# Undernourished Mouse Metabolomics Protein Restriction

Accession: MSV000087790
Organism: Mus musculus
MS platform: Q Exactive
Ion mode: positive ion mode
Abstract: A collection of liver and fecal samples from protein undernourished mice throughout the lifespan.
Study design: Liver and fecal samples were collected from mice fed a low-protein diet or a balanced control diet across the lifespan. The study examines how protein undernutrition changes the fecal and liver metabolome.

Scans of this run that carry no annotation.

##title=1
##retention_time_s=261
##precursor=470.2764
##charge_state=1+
[70.0673,100%]
[72.0830,32%]
[83.0629,7%]
[84.0470,73%]
[86.0990,44%]
[101.0741,47%]
[129.0697,5%]
[132.1056,11%]
[138.0962,5%]
[141.1066,4%]
[143.1224,24%]
[171.1181,9%]
[183.1187,32%]
[197.1343,9%]
[211.1143,12%]
[228.1419,4%]
[229.1617,78%]
[242.1569,19%]
[243.1409,10%]
[260.1682,8%]
[300.2009,9%]
[339.1768,36%]

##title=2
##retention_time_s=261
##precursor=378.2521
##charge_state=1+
[55.0562,3%]
[69.0720,6%]
[72.0829,45%]
[86.0990,100%]
[120.0844,8%]
[166.0912,5%]
[185.1704,42%]
[213.1661,26%]

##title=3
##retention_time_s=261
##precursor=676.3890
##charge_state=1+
[70.0673,100%]
[74.0623,3%]
[84.0470,9%]
[86.0990,9%]
[101.0742,9%]
[115.0901,30%]
[120.0842,12%]
[132.1060,7%]
[176.1130,4%]
[198.1297,8%]
[221.1351,6%]
[226.1255,35%]
[297.1647,11%]
[411.2373,3%]
[428.2632,64%]

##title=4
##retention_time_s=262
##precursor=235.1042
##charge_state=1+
[55.0199,31%]
[67.0564,25%]
[86.0991,86%]
[95.0521,60%]
[97.0318,3%]
[107.0524,26%]
[121.0683,4%]
[123.0479,35%]
[129.0587,22%]
[141.0590,100%]
[159.0702,6%]
[217.0924,3%]
[235.1034,40%]

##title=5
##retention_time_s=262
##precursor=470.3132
[70.0673,100%]
[72.0830,34%]
[83.0630,5%]
[84.0470,79%]
[86.0991,49%]
[101.0740,60%]
[129.0696,9%]
[132.1060,10%]
[138.0955,4%]
[143.1224,27%]
[171.1179,15%]
[183.1187,40%]
[196.1500,4%]
[197.1345,15%]
[211.1143,11%]
[228.1401,7%]
[229.1619,95%]
[242.1568,20%]
[243.1408,11%]
[260.1674,11%]
[300.2009,8%]
[339.1765,45%]

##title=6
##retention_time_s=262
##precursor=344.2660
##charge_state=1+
[55.0562,5%]
[72.0830,77%]
[86.0991,100%]
[185.1704,50%]
[213.1663,36%]
[240.7286,4%]
[245.1946,5%]

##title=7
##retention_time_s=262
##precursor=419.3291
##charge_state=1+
[57.0719,62%]
[71.0878,100%]
[85.1038,48%]
[86.0993,5%]
[88.9754,4%]
[121.0320,6%]
[149.0281,90%]
[183.9335,4%]
[184.8669,4%]

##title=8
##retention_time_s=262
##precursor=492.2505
[55.0562,12%]
[72.0832,9%]
[83.0881,12%]
[84.0836,6%]
[86.0990,12%]
[123.1215,5%]
[126.0954,7%]
[145.0653,13%]
[178.0207,5%]
[187.0933,5%]
[202.1132,6%]
[205.1042,7%]
[229.1040,7%]
[245.1381,5%]
[247.1156,8%]
[261.1322,5%]
[263.1482,8%]
[289.1278,20%]
[307.1390,30%]
[349.1509,16%]
[474.2389,20%]
[492.2485,100%]

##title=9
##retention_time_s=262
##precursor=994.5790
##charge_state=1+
[60.0465,3%]
[70.0674,100%]
[70.0971,3%]
[86.0990,15%]
[89.0739,4%]
[98.0630,24%]
[102.0581,6%]
[120.0848,5%]
[126.0586,20%]
[132.1051,5%]
[138.1337,3%]
[157.1021,7%]
[159.1560,4%]
[185.0987,6%]
[189.0929,4%]
[199.1860,7%]
[427.8126,5%]
[534.0485,4%]
[660.6515,5%]
[687.5375,5%]
[768.4023,30%]

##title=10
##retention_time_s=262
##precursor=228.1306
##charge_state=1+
[55.9363,9%]
[67.0564,13%]
[95.0883,32%]
[96.0836,9%]
[105.9384,7%]
[118.9466,6%]
[118.9711,5%]
[123.0844,11%]
[124.0797,100%]
[128.8605,5%]
[128.9546,15%]
[135.9499,7%]
[138.0958,9%]
[163.9454,16%]
[164.1123,59%]
[167.1000,5%]
[181.9566,11%]
[186.9619,6%]
[192.1077,44%]
[206.2345,6%]
[210.1192,77%]
[228.1303,10%]

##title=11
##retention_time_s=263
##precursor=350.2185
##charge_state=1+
[86.0991,100%]
[120.0845,50%]
[157.1384,68%]
[166.0915,16%]
[185.1343,31%]
[191.1236,12%]
[219.1191,4%]

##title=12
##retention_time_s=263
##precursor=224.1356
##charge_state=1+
[58.0672,14%]
[60.0829,10%]
[77.0412,2%]
[79.0566,23%]
[91.0570,20%]
[93.0728,73%]
[95.0520,6%]
[103.0573,3%]
[105.0480,4%]
[113.9671,4%]
[119.0527,8%]
[121.0687,24%]
[165.0598,42%]
[200.9790,4%]
[224.1350,100%]
